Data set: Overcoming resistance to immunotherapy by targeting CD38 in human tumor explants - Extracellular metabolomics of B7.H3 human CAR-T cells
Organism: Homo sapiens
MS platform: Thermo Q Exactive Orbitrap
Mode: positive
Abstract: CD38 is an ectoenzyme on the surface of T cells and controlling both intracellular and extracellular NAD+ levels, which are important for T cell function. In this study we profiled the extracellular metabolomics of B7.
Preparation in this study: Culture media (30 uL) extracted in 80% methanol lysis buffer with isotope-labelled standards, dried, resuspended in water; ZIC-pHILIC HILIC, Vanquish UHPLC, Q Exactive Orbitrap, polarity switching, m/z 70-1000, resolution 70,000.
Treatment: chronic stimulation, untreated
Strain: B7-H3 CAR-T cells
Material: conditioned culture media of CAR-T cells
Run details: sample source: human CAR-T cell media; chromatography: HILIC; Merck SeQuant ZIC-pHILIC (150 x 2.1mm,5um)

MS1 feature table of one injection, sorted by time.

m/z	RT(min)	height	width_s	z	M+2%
710.821	18.10	2.3e5	6	-	-
224.913	18.12	2.2e6	10	-	-
268.902	18.12	2.0e6	13	-	-
524.821	18.12	1.4e6	10	-	-
480.857	18.12	1.2e6	12	-	-
312.892	18.12	1.2e6	13	-	-
584.759	18.12	9.6e5	9	-	-
542.858	18.12	8.8e5	13	-	-
564.839	18.12	8.0e5	10	-	-
228.910	18.12	7.2e5	13	-	-
374.867	18.12	7.0e5	12	-	-
562.777	18.12	6.0e5	9	-	-
480.793	18.12	4.4e5	9	-	-
816.786	18.12	4.1e5	8	-	-
770.759	18.12	4.1e5	7	-	-
730.743	18.12	3.9e5	7	-	-
668.741	18.12	3.4e5	8	-	-
624.750	18.12	3.3e5	9	-	-
690.722	18.12	2.9e5	7	-	-
478.795	18.14	2.3e6	9	-	-
518.787	18.14	1.1e6	9	-	-
186.918	18.14	1.0e6	12	-	-
496.831	18.14	6.8e5	12	-	-
540.795	18.14	6.5e5	9	-	-
518.813	18.14	6.1e5	9	-	-
602.796	18.14	5.9e5	8	-	-
686.777	18.14	5.5e5	8	-	-
708.759	18.14	4.8e5	9	-	-
646.759	18.14	4.3e5	8	-	-
748.777	18.14	2.9e5	8	-	-
558.831	18.16	5.7e5	10	-	-
624.776	18.16	5.1e5	8	-	-
580.814	18.16	4.5e5	9	-	-
664.796	18.16	4.3e5	9	-	-
724.732	18.16	3.1e5	8	-	-
662.733	18.16	2.4e5	8	-	-
684.714	18.16	2.4e5	8	-	-
456.813	18.18	1.0e6	10	-	-
284.876	18.18	7.0e5	12	-	-
144.934	18.18	6.7e5	13	-	-
80.954	18.18	6.7e5	17	-	-
600.733	18.18	6.2e5	9	-	-
640.750	18.18	3.7e5	7	-	-
160.894	18.18	2.8e5	5	-	-
346.851	18.18	2.6e5	10	-	-
428.797	18.20	2.1e6	10	1	19
350.848	18.20	1.9e6	10	1	16
494.769	18.20	1.3e6	10	-	-
434.831	18.20	1.2e6	10	-	-
534.762	18.20	6.4e5	9	-	-
328.866	18.20	6.3e5	13	-	-
240.886	18.20	6.0e5	12	-	-
472.787	18.20	5.7e5	10	-	-
578.751	18.20	4.2e5	8	-	-
616.706	18.20	4.2e5	8	-	-
574.805	18.20	4.2e5	10	-	-
496.767	18.20	4.1e5	7	-	-
596.788	18.20	4.1e5	9	-	-
702.751	18.20	4.0e5	7	-	-
160.894	18.20	3.9e5	13	-	-
556.769	18.20	3.4e5	8	-	-
618.768	18.20	3.2e5	8	-	-
550.736	18.20	3.0e5	12	-	-
680.769	18.20	2.9e5	9	-	-
388.804	18.22	2.6e6	12	-	-
366.822	18.22	1.1e6	10	-	-
510.743	18.22	8.1e5	12	-	-
450.805	18.22	7.7e5	12	-	-
390.802	18.22	6.5e5	10	-	-
512.805	18.22	5.2e5	13	-	-
534.786	18.22	4.6e5	9	-	-
244.884	18.22	3.4e5	14	-	-
512.741	18.22	2.5e5	10	-	-
718.725	18.22	2.5e5	10	-	-
696.742	18.22	2.4e5	10	-	-
466.779	18.24	4.0e5	13	-	-
488.761	18.24	3.5e5	12	-	-
164.898	18.24	3.1e5	13	-	-
634.743	18.24	2.8e5	9	-	-
368.820	18.24	2.3e5	12	-	-
338.806	18.26	1.6e6	14	-	-
404.778	18.26	1.1e6	16	-	-
444.771	18.26	8.0e5	13	-	-
218.866	18.26	5.6e5	10	-	-
428.821	18.26	3.8e5	10	-	-
406.776	18.26	3.3e5	13	-	-
528.779	18.26	3.2e5	12	-	-
612.760	18.26	2.9e5	9	-	-
216.868	18.28	2.3e6	13	-	-
132.102	18.28	1.7e6	20	-	-
96.928	18.28	1.2e6	10	-	-
300.811	18.28	7.1e5	13	-	-
382.796	18.28	6.6e5	13	-	-
260.858	18.28	4.2e5	12	-	-
344.840	18.28	3.5e5	12	-	-
590.780	18.28	3.0e5	10	-	-
314.787	18.28	2.9e5	14	-	-
444.796	18.28	2.9e5	10	-	-
298.813	18.30	2.3e6	13	-	-
340.804	18.30	4.7e5	13	-	-
526.717	18.30	3.7e5	16	-	-
460.745	18.30	3.2e5	16	-	-
392.288	18.30	2.8e5	113	-	-
354.780	18.31	4.9e5	14	-	-
420.752	18.31	4.0e5	16	-	-
243.981	18.31	3.4e5	23	-	-
277.095	18.31	3.2e5	16	-	-
232.842	18.31	2.5e5	13	-	-
180.872	18.31	2.3e5	16	-	-
210.089	18.35	4.8e5	31	-	-
194.118	18.47	2.8e5	26	-	-
360.170	18.59	8.1e5	27	2	-
356.856	18.67	6.6e5	23	-	-
396.849	18.67	4.7e5	23	-	-
101.071	18.67	3.1e5	6	-	-
462.821	18.67	2.7e5	19	-	-
228.196	18.71	4.7e5	102	-	-
128.071	18.73	2.7e6	65	-	-
187.225	18.73	9.4e5	61	1	-
144.982	18.73	3.0e5	41	-	-
131.163	18.73	2.7e5	17	-	-
168.946	18.81	5.3e5	30	-	-
290.123	18.89	2.4e6	75	1	-
234.918	18.89	1.4e6	29	-	-
274.910	18.89	1.1e6	29	-	-
380.875	18.89	3.3e5	29	-	-
340.882	18.93	5.8e5	29	-	-
124.087	19.01	1.7e6	7	-	-
74.060	19.05	3.3e5	7	-	-
83.060	19.15	2.8e6	5	-	-
81.045	19.15	4.3e5	5	-	-
130.098	19.15	2.7e5	90	-	-
95.060	19.15	2.6e5	5	-	-
83.060	19.23	2.4e6	5	-	-
104.071	19.23	1.1e6	26	-	-
74.097	19.23	9.0e5	20	-	-
86.060	19.23	2.6e5	28	-	-
263.146	19.27	2.1e6	79	1	-
234.077	19.27	1.8e6	43	1	-
685.282	19.27	1.4e6	24	1	9
448.689	19.27	4.1e5	18	2	-
707.264	19.27	3.0e5	30	1	-
406.190	19.27	2.7e5	35	-	-
202.217	19.31	1.5e6	20	1	-
176.092	19.31	1.1e6	44	1	-
272.113	19.31	9.1e5	24	1	-
152.047	19.31	6.2e5	105	-	-
125.071	19.31	6.1e5	26	-	-
158.154	19.31	5.9e5	49	-	-
202.180	19.31	5.7e5	25	-	-
200.201	19.31	4.9e5	20	-	-
146.154	19.31	3.9e5	20	-	-
510.199	19.31	3.7e5	23	-	-
149.071	19.31	3.6e5	19	-	-
110.060	19.31	3.1e5	25	-	-
187.144	19.31	3.0e5	20	-	-
166.098	19.31	2.6e5	119	-	-
111.055	19.31	2.5e5	54	-	-
142.123	19.31	2.4e5	116	-	-
132.066	19.39	5.0e5	90	-	-
168.138	19.39	4.7e5	104	-	-
395.132	19.39	2.3e5	18	2	-
155.107	19.41	2.9e5	58	-	-
170.118	19.41	2.7e5	36	-	-
172.133	19.49	2.4e6	90	-	-
600.284	19.49	7.6e5	59	-	-
114.055	19.49	2.3e5	86	-	-
124.087	19.53	1.2e6	6	-	-
222.108	19.61	1.3e6	18	1	-
214.091	19.61	7.5e5	86	-	-
176.122	19.61	4.4e5	80	-	-
301.147	19.61	3.9e5	49	-	-
128.107	19.61	3.7e5	54	-	-
109.101	19.61	3.6e5	29	-	-
173.137	19.61	2.3e5	54	-	-
123.040	19.65	1.1e6	92	1	15
98.071	19.65	6.7e5	7	-	-
88.076	19.77	1.2e6	19	1	-
171.113	19.81	2.6e6	36	-	-
239.139	19.81	1.6e6	89	-	-
114.091	19.81	1.5e6	49	-	-
149.023	19.81	6.1e5	113	-	-
194.085	19.81	5.4e5	86	-	-
337.172	19.81	3.5e5	49	-	-
273.960	19.81	2.6e5	47	-	-
158.093	19.81	2.6e5	18	-	-
284.197	19.81	2.3e5	17	-	-
123.055	19.85	2.6e5	117	-	-
375.937	19.85	2.3e5	38	1	-
292.142	19.87	8.2e5	113	-	-
374.904	19.87	7.0e5	46	-	-
143.040	19.93	1.7e6	49	1	-
156.077	19.93	1.1e6	54	1	-
351.938	19.93	4.4e5	16	-	-
296.926	19.93	4.2e5	52	-	-
194.118	19.93	3.3e5	49	-	-
241.155	19.93	2.9e5	53	-	-
261.121	19.93	2.7e5	17	-	-
190.108	19.95	4.5e5	49	1	-
146.081	19.97	9.9e5	14	-	-
197.017	19.97	4.9e5	48	-	-
198.001	19.97	3.9e5	49	-	-
297.960	19.97	2.9e5	47	-	-
300.645	19.99	1.7e6	49	1	-
119.040	19.99	5.5e5	18	-	-
164.067	19.99	4.5e5	49	-	-
116.071	19.99	4.2e5	54	-	-
130.050	19.99	2.8e5	86	-	-
